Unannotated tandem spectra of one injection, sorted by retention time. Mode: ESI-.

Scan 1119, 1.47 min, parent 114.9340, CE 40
<peaks>
114.9342 (1.00),
97.9312 (0.32),
71.0501 (0.03),
72.9018 (0.02)
</peaks>

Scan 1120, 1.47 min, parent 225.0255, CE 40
<peaks>
208.9765 (1.00),
225.0273 (0.96),
74.9908 (0.20),
151.0047 (0.08),
150.9903 (0.08),
76.9874 (0.05),
59.0137 (0.05),
149.0095 (0.04),
178.9296 (0.03)
</peaks>

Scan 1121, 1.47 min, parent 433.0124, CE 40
<peaks>
284.9731 (1.00),
152.9961 (0.73),
433.0128 (0.51),
78.9591 (0.46),
268.9432 (0.40),
282.9965 (0.14),
416.9820 (0.11),
266.9640 (0.10),
179.8925 (0.05),
116.9285 (0.05),
196.8968 (0.05),
231.1763 (0.04),
342.9619 (0.04),
171.0058 (0.03),
333.2425 (0.03),
344.1775 (0.03),
259.1926 (0.03),
293.2591 (0.03)
</peaks>

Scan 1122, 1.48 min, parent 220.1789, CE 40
<peaks>
220.1788 (1.00),
205.1236 (0.38),
148.0531 (0.10),
55.0363 (0.01),
55.0443 (0.01)
</peaks>

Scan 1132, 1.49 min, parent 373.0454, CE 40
<peaks>
358.0150 (1.00),
226.0079 (0.27),
232.1093 (0.27),
225.0076 (0.23),
208.9763 (0.20),
209.9767 (0.19),
359.9952 (0.14),
74.9909 (0.06),
91.0221 (0.06),
283.9981 (0.06),
267.9648 (0.05),
290.1873 (0.05),
357.0166 (0.04),
341.9822 (0.04),
289.1804 (0.04),
89.0429 (0.04),
316.1682 (0.04),
150.9890 (0.04)
</peaks>

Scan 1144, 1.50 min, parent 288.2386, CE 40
<peaks>
288.2385 (1.00),
62.9640 (0.11),
96.9599 (0.08),
78.9587 (0.07),
79.9573 (0.05),
62.9577 (0.04),
55.9743 (0.04)
</peaks>

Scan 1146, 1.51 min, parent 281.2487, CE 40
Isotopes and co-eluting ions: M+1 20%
<peaks>
281.2488 (1.00),
70.3112 (0.01)
</peaks>

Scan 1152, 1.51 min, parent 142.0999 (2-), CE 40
<peaks>
197.1548 (1.00),
183.1391 (0.35),
169.1244 (0.33),
71.0139 (0.25),
227.5060 (0.19),
142.1000 (0.19),
66.4000 (0.13),
99.6919 (0.11),
261.0691 (0.11),
221.9997 (0.11),
201.2195 (0.11),
64.4366 (0.10),
68.1553 (0.10)
</peaks>

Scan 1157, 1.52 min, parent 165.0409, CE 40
<peaks>
149.0095 (1.00),
165.0409 (0.19),
74.9907 (0.10),
91.0220 (0.04)
</peaks>

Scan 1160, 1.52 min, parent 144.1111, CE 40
<peaks>
99.9258 (1.00),
144.1114 (0.59),
119.7505 (0.13),
120.2517 (0.12),
53.1532 (0.11)
</peaks>

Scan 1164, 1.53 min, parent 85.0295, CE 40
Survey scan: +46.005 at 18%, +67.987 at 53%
<peaks>
85.0296 (1.00),
68.9563 (0.13)
</peaks>

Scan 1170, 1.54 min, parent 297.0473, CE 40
<peaks>
297.0475 (1.00),
149.0095 (0.59),
264.9849 (0.33),
183.0123 (0.15),
281.0157 (0.10),
59.0136 (0.07),
235.2063 (0.04),
279.2334 (0.04),
74.9907 (0.03),
223.0286 (0.03),
62.9641 (0.03),
251.2381 (0.03),
184.0196 (0.02),
57.0343 (0.02)
</peaks>

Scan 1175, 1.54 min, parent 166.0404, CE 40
<peaks>
79.9574 (1.00),
150.0095 (0.53),
80.9652 (0.06),
149.0098 (0.05),
74.9907 (0.04)
</peaks>

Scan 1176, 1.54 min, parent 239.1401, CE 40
<peaks>
223.0286 (1.00),
74.9908 (0.10),
59.0137 (0.09),
91.0221 (0.09),
149.0091 (0.05),
224.0291 (0.04),
239.1391 (0.03)
</peaks>

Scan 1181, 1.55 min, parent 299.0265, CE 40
<peaks>
299.0258 (1.00),
282.9953 (0.63),
150.9889 (0.27),
266.9632 (0.24),
208.9766 (0.08),
152.9682 (0.08),
149.0094 (0.06),
225.0073 (0.04),
281.0153 (0.03),
74.9905 (0.02)
</peaks>

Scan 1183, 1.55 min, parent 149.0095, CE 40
<peaks>
149.0095 (1.00),
74.9908 (0.20),
93.0013 (0.05),
136.9731 (0.01),
59.9668 (0.01),
82.0802 (0.01)
</peaks>

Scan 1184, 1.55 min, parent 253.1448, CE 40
<peaks>
253.2176 (1.00),
253.1523 (0.01)
</peaks>

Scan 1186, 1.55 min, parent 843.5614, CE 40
<peaks>
78.9591 (1.00),
255.2334 (0.81),
279.2328 (0.61),
256.2371 (0.54),
304.2356 (0.42),
303.2322 (0.36),
125.0006 (0.34),
280.2365 (0.30),
722.4774 (0.27),
152.9963 (0.21),
304.2788 (0.21),
723.4937 (0.13),
669.5814 (0.11),
71.0138 (0.11),
662.7121 (0.10),
122.9853 (0.09),
298.1219 (0.09),
415.2337 (0.09)
</peaks>

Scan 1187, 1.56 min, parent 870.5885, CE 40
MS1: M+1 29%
<peaks>
283.2650 (1.00),
78.9590 (0.89),
303.2339 (0.58),
125.0010 (0.27),
152.9957 (0.17),
317.2487 (0.14),
749.5113 (0.14),
281.2501 (0.10),
88.9113 (0.07),
71.0139 (0.07),
190.9601 (0.07)
</peaks>

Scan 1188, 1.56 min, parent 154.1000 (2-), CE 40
<peaks>
127.0262 (1.00),
85.0045 (0.49),
110.0328 (0.41),
110.0614 (0.22),
66.0098 (0.15),
60.5964 (0.08),
304.2853 (0.08),
78.0363 (0.08),
139.1617 (0.08),
77.3642 (0.08),
139.0404 (0.08),
300.9843 (0.08),
137.8024 (0.07),
139.0754 (0.07),
304.2116 (0.07),
62.4204 (0.07)
</peaks>

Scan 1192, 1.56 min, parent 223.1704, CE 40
<peaks>
74.9907 (1.00),
149.0095 (0.65),
223.1706 (0.57),
206.9967 (0.32),
93.0013 (0.10),
59.9671 (0.07),
179.1435 (0.04),
150.9882 (0.04)
</peaks>

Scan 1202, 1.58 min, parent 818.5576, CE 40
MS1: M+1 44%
<peaks>
279.2332 (1.00),
255.2333 (0.82),
78.9590 (0.61),
125.0009 (0.31),
697.4826 (0.15),
152.9953 (0.15),
419.2570 (0.14),
293.2480 (0.08),
698.4859 (0.07),
163.0166 (0.06),
71.0137 (0.06),
96.9695 (0.05),
741.5342 (0.05),
278.2250 (0.05),
179.0114 (0.04),
756.5595 (0.04),
671.4652 (0.04),
279.2687 (0.03)
</peaks>

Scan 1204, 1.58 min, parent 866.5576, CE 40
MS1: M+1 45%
<peaks>
255.2334 (1.00),
78.9591 (0.52),
327.2334 (0.23),
152.9957 (0.15),
125.0010 (0.14),
341.2486 (0.14),
745.4821 (0.13),
279.2329 (0.10),
226.1253 (0.07),
437.2654 (0.06),
283.2430 (0.06),
804.5541 (0.05),
419.2593 (0.05),
304.2736 (0.04),
297.2583 (0.04),
719.4600 (0.04),
480.3087 (0.04),
255.2642 (0.04)
</peaks>

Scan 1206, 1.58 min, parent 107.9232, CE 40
<peaks>
99.9258 (1.00),
100.9260 (0.07)
</peaks>

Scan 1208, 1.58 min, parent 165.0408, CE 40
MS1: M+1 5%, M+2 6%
<peaks>
151.0060 (1.00),
68.9958 (0.48),
79.9574 (0.15),
149.0096 (0.12),
74.9908 (0.08),
76.9876 (0.04),
96.9604 (0.03)
</peaks>

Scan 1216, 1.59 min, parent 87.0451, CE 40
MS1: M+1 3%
<peaks>
87.0451 (1.00),
80.8173 (0.03)
</peaks>

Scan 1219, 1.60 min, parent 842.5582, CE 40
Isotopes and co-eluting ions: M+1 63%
<peaks>
255.2333 (1.00),
78.9591 (0.81),
279.2331 (0.66),
303.2332 (0.52),
125.0009 (0.30),
721.4816 (0.18),
152.9950 (0.15),
317.2500 (0.15),
225.9790 (0.11),
71.0137 (0.10),
304.2663 (0.10),
419.2576 (0.07),
179.0113 (0.07),
722.4987 (0.06),
765.5277 (0.06),
303.2678 (0.06),
259.2427 (0.06),
302.2234 (0.06)
</peaks>

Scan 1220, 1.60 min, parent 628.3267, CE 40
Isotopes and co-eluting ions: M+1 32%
<peaks>
78.9591 (1.00),
152.9960 (0.65),
481.2372 (0.34),
507.2508 (0.20),
304.2624 (0.14),
327.2327 (0.11),
122.9850 (0.10),
203.0910 (0.10),
59.0136 (0.10),
270.1638 (0.09),
124.9527 (0.09)
</peaks>

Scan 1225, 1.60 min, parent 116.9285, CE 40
<peaks>
100.9258 (1.00)
</peaks>

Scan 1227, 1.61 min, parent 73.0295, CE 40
<peaks>
73.0295 (1.00),
72.9929 (0.01),
71.6535 (0.01)
</peaks>

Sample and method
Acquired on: Thermo Q Exactive HF-X Orbitrap
Preparation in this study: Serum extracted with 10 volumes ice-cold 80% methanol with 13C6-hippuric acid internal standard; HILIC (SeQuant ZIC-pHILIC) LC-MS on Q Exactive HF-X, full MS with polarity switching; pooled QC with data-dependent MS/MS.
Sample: run type: pooled QC; method: negative ion data-dependent MS/MS; material: Blood (serum); chromatography: HILIC; SeQuant ZIC- pHILIC (150 x 2.1mm,5um)
Data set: Aromatic Microbial Metabolite Hippuric Acid Potentiates Pro-Inflammatory Responses in Macrophages through TLR-MyD88 Signaling and Lipid Remodeling - Non-targeted metabolomics of C57BL/6 mice infected with Escherichia coli
